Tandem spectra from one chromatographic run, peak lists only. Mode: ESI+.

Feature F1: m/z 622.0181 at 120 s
227.928 (92), 236.874 (56), 267.937 (63), 287.951 (51), 333.946 (49), 351.948 (65), 352.955 (47), 354.946 (44), 393.972 (70), 400.029 (43), 404.818 (64), 493.117 (45), 540.005 (89), 541.008 (86), 541.964 (47), 558.007 (101), 619.373 (41), 622.027 (999)

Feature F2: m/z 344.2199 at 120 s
87.041 (448), 140.070 (255), 164.918 (170), 175.097 (170), 193.107 (186), 208.005 (83), 217.160 (148), 219.117 (166), 246.977 (94), 263.149 (999), 282.753 (94), 287.996 (108), 297.156 (435), 308.201 (110), 316.122 (134), 325.891 (159), 341.780 (148), 342.208 (602)

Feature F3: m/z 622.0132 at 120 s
167.089 (651), 192.019 (644), 217.103 (575), 227.929 (818), 288.989 (530), 311.954 (515), 331.006 (553), 333.956 (605), 349.960 (553), 354.014 (666), 371.963 (492), 373.978 (583), 455.983 (999), 493.991 (727), 558.006 (901), 594.278 (598), 619.407 (469), 619.772 (772)

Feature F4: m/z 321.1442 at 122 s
121.031 (80), 188.066 (188), 211.109 (171), 229.104 (89), 235.060 (123), 299.132 (115), 303.140 (999), 319.103 (106), 319.137 (318), 319.171 (96), 319.216 (110)

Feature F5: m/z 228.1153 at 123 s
121.027 (999), 193.004 (236), 213.081 (191)

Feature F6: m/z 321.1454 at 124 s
133.081 (133), 144.105 (153), 198.071 (129), 229.096 (145), 274.121 (125), 303.142 (999), 304.145 (305), 305.145 (166), 305.788 (47)

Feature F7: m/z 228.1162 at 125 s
95.050 (182), 121.026 (999), 213.079 (513)

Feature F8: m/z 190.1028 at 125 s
144.100 (999), 167.953 (121), 172.093 (205)

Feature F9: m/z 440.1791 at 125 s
226.108 (115), 228.122 (999), 229.125 (121), 230.123 (46), 235.061 (45)

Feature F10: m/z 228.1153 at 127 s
101.029 (278), 121.028 (999), 186.951 (266), 209.146 (266), 213.081 (275)

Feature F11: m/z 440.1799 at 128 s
226.105 (120), 228.119 (999), 229.127 (105), 235.055 (44), 304.184 (42)

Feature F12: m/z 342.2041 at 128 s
86.063 (385), 90.064 (375), 97.060 (351), 121.082 (356), 131.150 (107), 153.102 (214), 198.952 (385), 208.931 (414), 221.938 (404), 245.241 (341), 251.012 (502), 297.151 (999), 298.150 (521), 324.081 (278), 324.177 (526), 324.204 (351), 327.208 (171)

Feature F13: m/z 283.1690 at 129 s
89.059 (374), 117.094 (69), 133.085 (999), 136.085 (47), 151.103 (47), 177.112 (286), 195.137 (93), 204.980 (63), 221.144 (57), 222.152 (74), 238.189 (59), 239.147 (144), 265.103 (62)

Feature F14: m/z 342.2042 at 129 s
103.042 (157), 116.070 (200), 139.112 (188), 147.068 (79), 178.116 (229), 191.089 (145), 213.009 (219), 253.158 (110), 279.141 (136), 279.985 (124), 283.175 (86), 295.182 (145), 297.159 (999), 298.158 (219), 325.206 (200), 340.246 (100)

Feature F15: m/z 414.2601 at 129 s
111.048 (633), 115.101 (571), 122.069 (509), 132.097 (453), 133.087 (565), 136.075 (540), 152.084 (472), 165.056 (440), 197.129 (453), 203.026 (515), 204.977 (447), 228.112 (999), 243.111 (447), 256.118 (453), 301.010 (515), 354.211 (664), 398.186 (571), 409.039 (621)

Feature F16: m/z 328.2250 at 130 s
89.057 (63), 133.086 (95), 177.110 (98), 282.193 (42), 283.175 (999), 284.182 (127)

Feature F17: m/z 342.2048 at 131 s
147.072 (60), 163.112 (59), 175.099 (84), 177.106 (82), 191.097 (109), 221.140 (73), 235.116 (154), 249.152 (48), 251.144 (127), 261.981 (64), 269.169 (45), 270.130 (43), 279.140 (104), 297.154 (999), 298.149 (100), 306.188 (42), 324.213 (55), 327.196 (145)

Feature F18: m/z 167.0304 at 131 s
79.055 (101), 105.034 (259), 117.089 (91), 126.028 (115), 141.063 (108), 148.971 (76), 149.023 (207), 149.116 (257), 167.033 (999)

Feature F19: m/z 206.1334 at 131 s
76.073 (92), 102.057 (155), 103.055 (84), 113.055 (75), 167.035 (56), 170.115 (122), 188.131 (177), 206.136 (999)

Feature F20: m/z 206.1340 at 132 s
102.056 (95), 145.927 (72), 149.021 (55), 167.036 (62), 183.926 (46), 188.127 (132), 188.191 (9), 206.138 (999)

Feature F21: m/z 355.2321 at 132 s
103.034 (109), 112.086 (126), 116.068 (211), 160.096 (171), 168.080 (83), 204.120 (91), 221.160 (80), 239.146 (80), 249.159 (83), 265.120 (81), 282.187 (85), 297.161 (70), 310.187 (999), 311.188 (163), 312.128 (86), 312.188 (86), 336.200 (86), 353.148 (83)

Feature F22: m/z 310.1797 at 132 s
87.041 (670), 103.039 (999), 130.087 (164), 134.088 (591), 180.096 (447), 181.875 (473), 191.091 (460), 239.137 (328), 249.157 (368), 267.161 (650), 279.114 (269), 282.194 (598), 292.164 (407), 304.162 (598)

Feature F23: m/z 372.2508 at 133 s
89.058 (74), 116.074 (75), 176.101 (75), 204.059 (61), 204.129 (189), 222.136 (52), 239.143 (65), 254.116 (57), 263.148 (68), 264.184 (85), 283.082 (50), 283.171 (65), 324.144 (51), 327.200 (999), 328.204 (295), 329.228 (52), 354.209 (530), 355.150 (57)

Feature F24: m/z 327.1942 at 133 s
89.058 (638), 90.062 (152), 133.053 (78), 133.087 (750), 134.036 (125), 134.074 (120), 134.095 (146), 161.121 (99), 177.112 (999), 177.142 (205), 247.113 (101), 265.136 (207), 265.168 (169), 279.161 (148), 283.180 (268), 286.290 (175), 309.232 (148), 310.185 (742)

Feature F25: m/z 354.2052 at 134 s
104.055 (396), 114.090 (392), 116.066 (460), 133.082 (729), 144.066 (313), 160.095 (967), 162.165 (214), 204.121 (384), 220.160 (464), 248.150 (999), 249.154 (293), 288.979 (242), 291.129 (333), 292.182 (480), 308.195 (329), 320.193 (281), 336.197 (309), 338.211 (341)

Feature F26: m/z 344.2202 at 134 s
89.059 (46), 133.085 (149), 177.112 (53), 327.201 (999), 328.205 (148)

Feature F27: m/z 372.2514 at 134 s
89.059 (49), 116.070 (48), 129.056 (60), 133.086 (241), 160.095 (115), 178.113 (58), 204.121 (94), 248.169 (58), 293.174 (88), 315.703 (68), 326.215 (60), 327.202 (999), 328.204 (186), 336.195 (114), 337.208 (97), 354.211 (602), 355.210 (72), 370.225 (64)

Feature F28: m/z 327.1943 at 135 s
89.057 (159), 89.080 (237), 91.982 (84), 103.036 (260), 133.086 (999), 134.093 (159), 177.109 (289), 179.152 (132), 191.089 (182), 195.117 (234), 221.136 (464), 237.139 (193), 239.150 (164), 259.830 (159), 282.176 (198), 283.171 (212), 284.180 (180), 325.235 (112)

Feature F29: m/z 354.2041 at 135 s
116.067 (269), 160.098 (316), 161.113 (70), 174.074 (75), 176.136 (64), 204.122 (999), 220.150 (79), 237.156 (98), 248.152 (273), 249.150 (68), 251.159 (72), 284.175 (63), 292.176 (218), 293.175 (64), 308.176 (96), 326.221 (363), 336.199 (251), 352.214 (65)

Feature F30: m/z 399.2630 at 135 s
89.061 (74), 144.064 (42), 160.101 (92), 176.126 (62), 204.123 (150), 205.115 (42), 248.151 (250), 293.204 (50), 336.197 (137), 336.239 (42), 354.213 (999), 355.219 (62)

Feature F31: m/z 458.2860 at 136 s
89.060 (248), 132.100 (274), 159.076 (267), 176.129 (347), 220.156 (244), 239.167 (274), 264.175 (999), 265.187 (324), 282.163 (244), 308.203 (397), 366.162 (236), 367.217 (236), 369.040 (175), 370.225 (271), 379.195 (255), 396.268 (206), 412.217 (408), 442.230 (255)

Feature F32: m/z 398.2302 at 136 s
131.108 (164), 160.095 (632), 169.080 (181), 176.128 (335), 204.120 (400), 205.124 (157), 237.078 (232), 248.152 (434), 250.142 (157), 264.177 (256), 279.177 (236), 292.178 (171), 326.204 (278), 336.199 (408), 354.212 (999), 380.231 (584), 396.124 (171), 398.235 (625)

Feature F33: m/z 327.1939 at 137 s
86.057 (247), 89.061 (999), 99.045 (209), 121.068 (184), 128.071 (187), 133.086 (502), 174.087 (169), 177.113 (331), 201.122 (202), 221.143 (155), 240.158 (175), 283.177 (144), 311.165 (83), 325.175 (115)

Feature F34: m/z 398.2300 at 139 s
116.067 (250), 145.069 (262), 156.125 (47), 160.102 (398), 204.122 (749), 241.099 (385), 248.147 (999), 292.181 (749), 327.222 (267), 352.224 (190), 354.214 (770), 355.205 (406), 382.205 (889), 398.235 (728)

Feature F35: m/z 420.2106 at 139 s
219.129 (317), 259.154 (574), 357.132 (452), 362.179 (459), 400.220 (263), 418.223 (999)

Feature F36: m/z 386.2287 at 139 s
129.052 (218), 174.109 (414), 191.178 (340), 228.106 (319), 233.162 (244), 235.103 (380), 295.182 (223), 296.177 (323), 327.201 (257), 341.174 (999), 350.215 (393), 351.214 (288), 367.139 (297), 368.184 (288), 384.215 (423)

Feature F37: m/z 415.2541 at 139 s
116.074 (123), 133.087 (85), 160.101 (179), 204.119 (100), 218.128 (84), 248.143 (111), 263.165 (116), 292.185 (98), 307.170 (114), 307.196 (81), 311.151 (139), 368.229 (180), 380.241 (87), 381.213 (84), 398.197 (103), 398.236 (999), 399.249 (390), 413.242 (78)

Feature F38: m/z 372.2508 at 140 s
133.083 (99), 177.110 (53), 327.201 (999), 328.205 (128)

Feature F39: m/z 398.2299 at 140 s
144.064 (251), 160.098 (203), 165.089 (233), 177.116 (312), 186.110 (188), 188.087 (306), 204.123 (999), 205.123 (218), 248.149 (524), 292.173 (251), 336.271 (191), 352.239 (272), 354.210 (642), 365.228 (209), 370.241 (747), 380.225 (197), 382.202 (236), 385.793 (215)

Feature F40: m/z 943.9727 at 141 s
125.061 (641), 133.105 (428), 141.091 (554), 155.084 (475), 159.115 (577), 187.112 (571), 201.128 (513), 211.135 (504), 235.141 (448), 237.146 (795), 249.156 (513), 263.163 (504), 291.161 (999), 405.223 (416), 527.331 (419), 537.334 (699), 603.376 (501), 727.418 (521)

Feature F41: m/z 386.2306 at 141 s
87.042 (81), 103.046 (83), 133.083 (121), 134.091 (70), 145.014 (70), 164.069 (68), 175.102 (75), 191.089 (61), 202.113 (69), 208.121 (81), 219.123 (81), 295.177 (83), 323.165 (70), 341.182 (999), 342.180 (282), 349.015 (67), 350.217 (184), 368.230 (230)

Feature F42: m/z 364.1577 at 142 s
168.067 (93), 189.074 (98), 190.089 (41), 291.104 (42), 305.100 (75), 305.158 (419), 306.155 (80), 308.162 (94), 309.160 (33), 346.138 (42), 346.177 (61), 364.163 (999)

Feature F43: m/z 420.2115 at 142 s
100.111 (885), 161.098 (508), 167.073 (640), 242.098 (815), 294.027 (570), 303.146 (798), 321.175 (500), 340.141 (622), 342.948 (543), 374.185 (351), 404.234 (999)

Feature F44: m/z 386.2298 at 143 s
87.042 (63), 89.060 (51), 101.112 (43), 129.049 (57), 131.072 (44), 133.084 (57), 177.119 (54), 219.115 (47), 221.136 (45), 243.133 (45), 268.125 (45), 321.180 (44), 341.177 (65), 368.198 (50), 371.227 (999), 372.224 (90), 384.238 (65), 386.235 (122)

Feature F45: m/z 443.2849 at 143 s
86.059 (60), 116.068 (92), 160.099 (145), 204.123 (167), 220.146 (76), 248.153 (323), 250.155 (48), 292.175 (367), 294.183 (47), 315.154 (50), 336.202 (87), 370.246 (135), 371.238 (63), 380.232 (115), 398.237 (999), 399.243 (270), 400.238 (68), 401.235 (56)

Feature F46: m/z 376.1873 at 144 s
87.053 (851), 92.058 (742), 129.059 (732), 150.058 (732), 181.998 (673), 199.091 (732), 202.868 (890), 210.131 (999), 237.172 (861), 284.171 (673), 284.926 (969), 286.160 (495), 319.137 (475), 319.154 (643), 333.116 (732), 360.145 (485), 361.228 (534), 374.182 (920)

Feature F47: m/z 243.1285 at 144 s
132.111 (211), 197.129 (850), 198.127 (293), 243.131 (999)

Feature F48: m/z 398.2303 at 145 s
133.090 (363), 147.100 (183), 160.097 (191), 161.097 (210), 163.117 (239), 176.126 (295), 177.106 (247), 204.123 (892), 220.151 (242), 221.159 (172), 225.108 (191), 248.147 (830), 248.188 (223), 292.179 (999), 306.149 (220), 353.239 (177), 380.236 (218), 396.211 (295)

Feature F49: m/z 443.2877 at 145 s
116.070 (92), 144.064 (50), 146.075 (53), 160.095 (67), 204.123 (137), 220.158 (125), 228.117 (53), 248.144 (174), 278.153 (54), 292.172 (91), 336.207 (79), 337.208 (48), 380.195 (72), 398.238 (999), 399.252 (109), 408.108 (44), 428.241 (53), 434.195 (65)

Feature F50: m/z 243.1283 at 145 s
84.040 (54), 86.094 (305), 132.101 (231), 141.064 (547), 197.128 (999), 198.132 (254), 225.119 (51)

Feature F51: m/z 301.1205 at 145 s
135.091 (666), 142.070 (999), 202.055 (233), 210.187 (799), 224.774 (175), 277.875 (391), 283.169 (441), 285.137 (483), 299.143 (574)

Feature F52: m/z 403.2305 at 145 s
87.041 (87), 103.037 (669), 133.083 (181), 164.919 (80), 177.112 (228), 191.087 (145), 227.079 (91), 243.129 (96), 283.168 (97), 287.066 (79), 287.170 (125), 339.197 (89), 367.193 (195), 384.218 (168), 385.204 (999), 386.101 (91), 386.199 (277), 387.190 (154)

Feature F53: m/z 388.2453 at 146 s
133.085 (126), 177.111 (58), 371.228 (999), 372.231 (143)

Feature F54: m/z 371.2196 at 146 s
89.057 (262), 130.088 (62), 133.086 (999), 134.089 (67), 175.089 (51), 177.112 (226), 177.181 (70), 178.117 (126), 207.116 (57), 221.135 (260), 239.150 (56), 241.089 (47), 265.169 (56), 283.172 (170), 323.128 (55), 327.204 (80), 369.169 (48), 369.231 (62)

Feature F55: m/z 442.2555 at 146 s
98.057 (106), 129.102 (103), 133.090 (87), 160.096 (218), 164.923 (117), 204.124 (555), 221.154 (83), 234.134 (127), 248.150 (385), 249.154 (94), 292.177 (147), 336.204 (203), 370.240 (146), 380.215 (122), 396.263 (84), 398.237 (999), 399.240 (183), 440.283 (83)

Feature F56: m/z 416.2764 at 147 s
133.083 (79), 177.108 (68), 327.202 (95), 371.228 (999), 372.230 (160), 398.239 (224)

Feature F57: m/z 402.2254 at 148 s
87.041 (104), 89.057 (134), 91.074 (45), 127.063 (89), 133.085 (127), 147.064 (236), 177.116 (181), 191.088 (116), 261.133 (86), 284.181 (79), 288.173 (55), 320.212 (86), 323.167 (75), 361.242 (87), 367.201 (148), 385.207 (999), 385.298 (78), 386.219 (144)

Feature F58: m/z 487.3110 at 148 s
110.074 (106), 113.076 (125), 155.066 (104), 160.095 (169), 171.113 (152), 204.132 (113), 205.077 (159), 248.147 (326), 255.142 (137), 292.135 (106), 292.172 (444), 293.184 (130), 336.198 (282), 424.248 (114), 442.266 (999), 443.267 (159), 444.269 (141), 485.216 (154)

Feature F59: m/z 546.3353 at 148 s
87.040 (247), 114.091 (247), 159.083 (257), 163.150 (254), 195.099 (184), 205.057 (370), 220.154 (315), 249.042 (199), 264.184 (554), 280.987 (312), 308.207 (999), 345.849 (186), 352.229 (201), 397.263 (209), 526.015 (229), 528.238 (204), 541.327 (214), 544.306 (211)

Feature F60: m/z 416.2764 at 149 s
89.059 (51), 133.085 (225), 177.111 (115), 221.138 (44), 371.228 (999), 372.230 (205), 398.239 (137)

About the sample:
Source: Homo sapiens
MS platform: maXis
Preparation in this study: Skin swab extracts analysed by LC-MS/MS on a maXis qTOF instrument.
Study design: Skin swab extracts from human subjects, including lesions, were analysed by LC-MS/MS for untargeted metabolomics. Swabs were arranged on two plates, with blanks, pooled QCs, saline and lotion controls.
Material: skin swab extract
Study: skin swabs
